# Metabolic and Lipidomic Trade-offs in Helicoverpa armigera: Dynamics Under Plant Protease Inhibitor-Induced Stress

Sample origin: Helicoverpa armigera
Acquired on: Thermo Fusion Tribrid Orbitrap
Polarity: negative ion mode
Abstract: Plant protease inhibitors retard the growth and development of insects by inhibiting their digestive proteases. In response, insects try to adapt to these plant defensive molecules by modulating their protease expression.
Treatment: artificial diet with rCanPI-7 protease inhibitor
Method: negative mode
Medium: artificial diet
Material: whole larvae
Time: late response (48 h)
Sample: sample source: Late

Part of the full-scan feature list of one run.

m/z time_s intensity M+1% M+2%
690.5094 684 2.2e4 60 -
816.5217 684 2.2e4 72 -
439.3804 684 1.2e4 - -
900.5796 684 1.1e4 - -
844.5680 684 1.0e4 - -
852.5011 686 1.1e5 45 -
858.5470 686 2.6e4 - -
774.4837 686 2.5e4 37 -
774.5455 686 2.5e4 - -
920.4919 686 1.6e4 - -
822.5308 686 1.6e4 - -
857.6017 686 1.2e4 - -
859.5820 688 9.7e4 44 -
788.5470 688 6.6e4 34 -
716.4974 688 4.3e4 - -
659.4400 688 2.8e4 51 -
794.6052 688 2.3e4 - -
716.5753 688 2.1e4 - -
781.5659 688 1.6e4 42 -
927.5692 688 1.2e4 - -
725.4950 688 1.1e4 - -
705.5572 688 1.1e4 53 -
590.4941 688 1.1e4 - -
599.5017 690 7.6e4 37 -
860.5052 690 4.9e4 50 -
716.5649 690 4.4e4 - -
696.4898 690 3.0e4 39 -
650.5014 690 2.3e4 32 -
799.6007 690 1.8e4 - -
676.5238 690 1.4e4 - -
825.6167 690 1.2e4 - -
664.4197 690 1.1e4 - -
660.5372 690 1.1e4 - -
578.5181 692 9.4e4 38 9
692.5108 692 5.3e4 43 -
818.5332 692 4.6e4 54 -
699.5479 692 4.0e4 43 -
871.5816 692 4.0e4 55 -
411.3855 692 2.8e4 - -
582.4854 692 2.7e4 35 -
536.5063 692 2.4e4 33 -
823.5214 692 2.1e4 39 -
641.5127 692 2.1e4 47 -
644.5496 692 1.4e4 56 -
763.5549 693 6.6e4 41 32
790.6072 693 4.3e4 - -
774.6272 693 1.6e4 - -
687.5759 693 1.3e4 - -
602.4951 693 1.2e4 - -
784.5984 693 1.1e4 - -
844.5808 693 1.1e4 - -
730.5608 695 3.7e4 27 -
716.5574 695 2.4e4 - -
724.5617 695 2.2e4 - -
787.5731 695 1.2e4 - -
471.3858 695 1.0e4 - -
743.5025 697 7.9e4 44 -
717.5582 697 4.4e4 35 -
753.5645 699 7.5e4 - -
742.5950 699 5.9e4 - -
742.6172 699 2.3e4 - -
801.5770 699 1.7e4 - -
836.5441 701 8.7e4 48 -
605.4803 701 3.0e4 61 -
661.5061 701 1.8e4 59 -
780.5177 701 1.7e4 57 -
579.4656 701 1.3e4 - -
806.5470 701 1.2e4 - -
803.5047 701 1.0e4 - -
909.5585 702 7.6e4 44 -
800.5026 702 6.7e4 38 -
946.5036 702 6.6e4 45 19
607.5325 702 5.3e4 - -
862.5199 702 4.9e4 38 -
533.4592 702 4.2e4 36 -
667.4631 702 4.0e4 - -
827.5917 702 3.8e4 - -
650.5380 702 3.3e4 34 -
882.5935 702 3.2e4 55 -
574.4992 702 2.9e4 - -
826.5054 702 2.8e4 - -
952.5527 702 2.3e4 44 -
868.4893 702 2.1e4 - -
977.5471 702 2.0e4 - -
904.5304 702 1.8e4 47 -
872.5017 702 1.5e4 - -
1014.4924 702 1.4e4 - -
827.5200 702 1.4e4 - -
595.4521 702 1.1e4 - -
894.4909 702 1.0e4 - -
689.5625 704 8.3e4 47 16
812.5809 704 6.0e4 52 -
764.6039 704 3.9e4 29 -
861.5942 704 2.0e4 - -
798.6138 706 4.7e4 38 -
614.5381 706 4.4e4 49 -
691.3030 706 3.8e4 56 -
616.5098 706 3.0e4 - -
798.5298 706 2.8e4 46 -
1159.7225 706 2.4e4 61 28
794.5734 706 1.5e4 50 -
683.5030 706 1.2e4 - -
586.4991 706 1.2e4 - -
794.5507 708 1.1e5 49 -
713.5626 708 7.2e4 41 -
805.5374 708 4.0e4 - -
1008.5411 708 3.4e4 33 -
201.1443 708 2.5e4 - -
846.5482 708 2.5e4 74 -
898.4498 708 1.4e4 - -
628.5098 708 1.4e4 - -
201.1471 708 1.2e4 - -
786.6105 709 2.1e4 - -
768.5195 709 1.7e4 - -
605.5163 709 1.1e4 - -
580.5324 711 4.0e4 - -
833.5552 711 3.3e4 - -
873.5960 711 2.5e4 48 -
694.5265 711 2.3e4 41 -
953.5858 711 2.1e4 - -
676.5156 711 1.7e4 - -
706.5264 711 1.4e4 - -
859.5612 711 1.1e4 - -
716.5773 713 3.9e4 - -
670.5653 713 1.9e4 - -
816.6225 715 5.4e4 - -
592.5325 715 1.9e4 - -
838.5984 715 1.0e4 - -
828.6218 717 7.5e4 - -
598.4987 717 3.8e4 - -
797.5483 717 3.0e4 - -
633.5595 717 2.1e4 39 -
701.5160 717 1.6e4 - -
600.4960 717 1.3e4 - -
770.5345 717 1.2e4 - -
775.5691 718 1.1e5 47 31
727.5115 718 5.1e4 - -
828.6289 718 4.6e4 - -
824.5477 718 2.6e4 57 -
439.4164 718 1.9e4 - -
207.6516 718 1.8e4 - -
200.5990 718 1.4e4 - -
634.5431 718 1.3e4 - -
810.5085 718 1.3e4 - -
862.5204 720 1.0e5 61 -
726.5012 720 4.3e4 47 -
347.1725 720 3.4e4 - -
207.6486 720 3.4e4 - -
775.5407 720 3.2e4 - -
776.4177 720 2.6e4 - -
207.8981 720 1.6e4 - -
302.1659 720 1.6e4 - -
841.6167 720 1.2e4 - -
726.4631 720 1.2e4 - -
719.5471 720 1.2e4 - -
562.4942 720 1.1e4 - -
598.5443 724 9.1e4 45 9
637.5073 724 1.2e4 - -
663.5231 725 3.8e4 36 -
561.4904 725 2.6e4 - -
718.5454 725 1.7e4 - -
729.5248 725 1.5e4 - -
582.5477 725 1.4e4 - -
467.4120 727 6.9e4 31 -
606.5501 727 5.4e4 43 -
800.6293 727 4.8e4 41 -
818.6404 727 4.7e4 - -
744.5269 727 2.6e4 - -
594.5489 727 1.2e4 - -
752.5220 727 1.2e4 - -
696.5418 727 1.2e4 - -
610.5217 729 7.7e4 41 -
714.5476 729 5.6e4 41 -
847.5831 729 2.8e4 43 25
610.5079 729 2.3e4 44 -
618.5246 729 1.4e4 - -
687.4719 729 1.3e4 - -
837.7507 729 1.1e4 - -
799.5612 729 1.0e4 - -
613.5503 731 1.0e5 11 -
807.6260 731 7.2e4 48 15
720.5433 731 5.6e4 54 -
880.5323 731 4.7e4 49 15
564.5379 731 4.3e4 31 -
611.5155 731 2.4e4 - -
672.5813 731 2.1e4 34 -
796.5875 733 9.0e4 56 -
642.5256 733 6.9e4 37 28
924.5978 733 4.5e4 - -
610.5741 733 3.0e4 - -
846.6051 733 2.9e4 - -
630.5254 733 2.3e4 32 -
610.5824 733 1.7e4 - -
830.6686 733 1.4e4 - -
610.5902 733 1.3e4 - -
635.5637 733 1.1e4 - -
708.5430 733 1.0e4 - -
838.5579 734 9.3e4 56 14
678.5312 734 6.2e4 45 -
1161.7374 734 2.0e4 81 -
914.5567 734 1.3e4 65 -
684.5799 734 1.2e4 - -
802.5192 734 1.1e4 - -
771.6173 734 1.0e4 - -
627.5323 736 6.5e4 46 -
888.5545 736 3.6e4 56 -
725.6130 736 2.5e4 - -
716.5619 736 2.5e4 41 -
906.5470 736 2.2e4 51 -
704.5507 736 2.2e4 42 -
858.7219 736 2.2e4 57 32
783.5649 736 1.9e4 41 -
910.6254 736 1.8e4 50 -
649.5545 736 1.7e4 47 -
692.4513 736 1.6e4 - -
802.6414 736 1.1e4 - -
886.5804 738 6.8e4 53 14
1034.5563 738 6.6e4 48 18
851.6213 738 3.0e4 55 -
792.5773 738 2.9e4 52 -
876.5360 738 2.6e4 52 -
1102.5439 738 2.6e4 - -
678.5692 738 2.6e4 57 -
888.5348 738 1.6e4 54 -
1008.5409 738 1.6e4 - -
956.5429 738 1.5e4 66 -
882.6231 738 1.3e4 53 -
293.2128 740 6.6e4 - -
955.6003 740 3.1e4 51 -
930.5082 740 2.8e4 - -
954.5675 740 2.1e4 35 -
894.5489 740 1.9e4 - -
682.6010 740 1.7e4 - -
1024.5288 740 1.2e4 - -
810.5646 742 6.4e4 48 -
602.5304 742 5.8e4 37 24
979.5615 742 2.8e4 41 -
680.5471 742 1.4e4 - -
1000.7388 742 1.2e4 - -
899.6120 743 1.1e5 52 -
698.5958 743 9.2e4 43 14
734.5566 743 4.1e4 47 -
728.5233 743 2.8e4 - -
967.6002 743 2.8e4 57 -
826.6440 743 2.2e4 - -
728.5978 743 2.2e4 - -
632.5406 743 2.1e4 37 -
821.5998 743 2.0e4 - -
599.5305 743 2.0e4 - -
878.5514 743 1.8e4 - -
809.5955 743 1.7e4 53 -
1103.5469 743 1.6e4 - -
834.6312 743 1.5e4 - -
688.5672 743 1.4e4 - -
767.5853 743 1.4e4 - -
1023.5869 743 1.4e4 - -
717.5944 743 1.3e4 - -
1035.5877 743 1.2e4 - -
790.5462 743 1.0e4 - -
998.4946 743 1.0e4 - -
722.5581 745 6.4e4 48 -
656.5408 745 6.3e4 42 24
932.5244 745 5.3e4 51 -
937.5894 745 5.2e4 65 -
608.5643 745 5.1e4 - -
925.5903 745 4.3e4 53 -
620.5632 745 3.3e4 42 -
786.5191 745 3.0e4 42 -
779.5840 745 2.9e4 - -
1000.5112 745 2.3e4 - -
993.5781 745 1.8e4 54 -
686.5954 745 1.5e4 - -
931.5106 745 1.5e4 - -
854.5078 745 1.4e4 - -
294.2160 745 1.4e4 - -
614.5291 747 5.8e4 - -
844.6523 747 3.1e4 46 -
741.5918 747 1.6e4 - -
737.5948 747 1.1e4 - -
626.5288 749 5.8e4 - -
395.3899 749 4.2e4 - -
804.6217 749 4.0e4 - -
784.5877 749 2.2e4 61 -
616.5261 749 1.6e4 - -
696.5798 749 1.5e4 - -
613.5059 749 1.3e4 - -
628.5263 749 1.3e4 - -
729.5936 751 1.8e4 - -
866.5507 752 4.6e4 48 -
665.5380 752 3.9e4 43 -
655.5088 752 2.8e4 - -
1094.5138 752 2.4e4 42 -
639.5218 752 2.2e4 - -
615.5329 752 2.2e4 - -
840.6132 752 1.9e4 52 -
934.5379 752 1.6e4 - -
980.5861 752 1.6e4 - -
1005.5762 752 1.6e4 - -
563.5054 752 1.4e4 - -
859.5743 752 1.2e4 - -
467.4475 754 5.9e4 - -
1026.5259 754 5.2e4 53 -
646.5558 756 7.6e4 40 24
912.5975 756 4.5e4 56 -
610.5615 756 3.6e4 - -
889.6278 756 3.6e4 43 -
727.6304 756 2.5e4 - -
610.5786 756 2.5e4 - -
725.5762 756 2.2e4 - -
948.5117 756 1.8e4 - -
814.5325 756 1.6e4 68 -
828.6577 756 1.4e4 - -
1162.5091 756 1.1e4 - -
957.6158 756 1.0e4 - -
1163.7488 756 1.0e4 - -
815.6017 759 7.2e4 - -
700.6114 759 4.0e4 - -
724.5729 759 2.8e4 - -
713.6142 759 2.5e4 - -
709.5793 759 2.0e4 - -
882.5863 759 1.9e4 - -
673.5563 759 1.6e4 - -
793.6359 759 1.4e4 - -
816.5587 759 1.1e4 - -
950.5274 759 1.1e4 - -
658.5559 761 4.1e4 49 -
1010.5544 761 1.5e4 - -
780.5922 763 7.9e4 52 -
748.5727 763 7.3e4 45 -
1028.5412 763 3.1e4 - -
622.5787 763 1.9e4 - -
969.6147 763 1.7e4 43 -
955.7258 763 1.5e4 52 -
908.5633 763 1.2e4 58 -
1002.7551 763 1.1e4 - -
798.6032 764 1.1e5 59 12
960.5539 764 6.9e4 47 -
792.6338 764 5.7e4 - -
874.5804 764 4.9e4 53 18
901.6263 764 4.8e4 62 -
712.6111 764 4.7e4 - -
634.5789 764 3.9e4 43 -
1189.7633 764 2.5e4 65 -
736.5729 764 2.1e4 - -
701.6150 764 2.0e4 - -
882.5392 764 1.5e4 - -
744.5931 766 8.6e4 44 -
706.5620 766 3.1e4 47 -
801.5209 766 2.0e4 71 -
1049.6023 766 2.0e4 - -
942.5670 766 2.0e4 49 -
866.5901 766 1.9e4 51 -
812.5798 766 1.3e4 - -
768.5923 768 1.1e5 55 -
527.4477 768 6.6e4 33 -
836.5784 768 2.0e4 51 -
655.5633 768 1.6e4 - -
822.5804 770 5.5e4 - -
1172.5449 770 2.5e4 48 -
1036.5705 771 9.9e4 48 16
884.6008 771 5.7e4 - -
981.6146 771 5.6e4 51 -
1104.5574 771 5.5e4 51 20
740.6423 771 4.8e4 48 -
861.5880 771 3.9e4 47 37
970.5898 771 3.6e4 42 -
1075.5787 771 3.5e4 64 -
890.5702 771 2.8e4 59 -
952.5867 771 1.6e4 69 -
706.5999 771 1.6e4 - -
1026.5424 771 1.4e4 69 -
1050.6061 771 1.2e4 - -
1007.5914 773 7.3e4 51 -
793.6009 773 6.7e4 40 26
630.5608 773 5.1e4 44 31
714.6268 773 3.5e4 52 -
883.6164 773 2.5e4 - -
660.5713 773 2.5e4 53 -
929.5757 773 2.5e4 46 34
716.5976 773 2.0e4 - -
708.5774 773 1.8e4 - -
997.5626 773 1.4e4 58 -
738.5868 773 1.4e4 65 -
874.6260 773 1.3e4 - -
1065.5498 773 1.2e4 - -
824.6178 773 1.1e4 - -
838.5941 773 1.0e4 - -
884.6395 775 9.1e4 58 -
672.5713 775 8.8e4 43 22
694.6000 775 6.1e4 46 -
770.6085 775 4.5e4 59 -
845.6129 775 2.5e4 - -
636.5940 775 2.2e4 - -
1143.5661 775 2.0e4 - -
1096.5284 775 1.9e4 - -
1029.5448 775 1.9e4 - -
952.6278 775 1.8e4 - -
743.6053 777 4.0e4 39 -
1165.5190 777 1.0e4 - -
641.5368 779 4.2e4 - -
